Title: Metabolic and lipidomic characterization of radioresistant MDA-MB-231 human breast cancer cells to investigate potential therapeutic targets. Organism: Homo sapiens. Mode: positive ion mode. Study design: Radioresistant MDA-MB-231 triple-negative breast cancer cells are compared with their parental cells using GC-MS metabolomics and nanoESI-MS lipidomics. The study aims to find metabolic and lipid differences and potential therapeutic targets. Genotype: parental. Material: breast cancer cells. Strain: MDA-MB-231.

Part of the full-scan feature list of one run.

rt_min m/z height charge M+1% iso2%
1.45 798.7 2.0e4 - - -
1.45 792.4 1.9e4 - - -
1.45 718.3 1.8e4 - - -
1.45 1041.8 1.8e4 1 55 -
1.45 790.4 1.8e4 1 75 -
1.45 794.5 1.8e4 - - -
1.45 485.1 1.8e4 - - -
1.45 799.3 1.8e4 - - -
1.45 809.3 1.7e4 - - -
1.45 825.1 1.7e4 - - -
1.45 774.8 1.7e4 - - -
1.45 627.7 1.6e4 - - -
1.45 806.1 1.6e4 1 63 -
1.45 537.1 1.6e4 - - -
1.45 826.1 1.6e4 - - -
1.45 833.1 3.1e4 - - -
1.45 759.2 3.0e4 - - -
1.45 762.2 2.9e4 - - -
1.45 733.4 2.8e4 - - -
1.45 768.4 2.7e4 - - -
1.45 578.0 2.6e4 - - -
1.45 783.1 2.1e4 - - -
1.45 703.5 2.0e4 - - -
1.45 792.4 1.9e4 - - -
1.45 630.9 1.8e4 - - -
1.45 1057.7 1.8e4 - - -
1.45 747.5 1.6e4 - - -
1.45 1071.6 1.6e4 - - -
1.46 610.1 2.2e4 - - -
1.46 610.6 2.1e4 - - -
1.47 799.8 2.8e4 - - -
1.47 817.0 2.7e4 - - -
1.47 625.1 2.6e4 1 57 -
1.47 576.9 2.3e4 - - -
1.47 607.9 2.3e4 - - -
1.47 1008.7 2.3e4 - - -
1.47 789.7 2.2e4 - - -
1.47 814.3 2.0e4 - - -
1.47 676.2 1.9e4 - - -
1.47 895.8 1.9e4 - - -
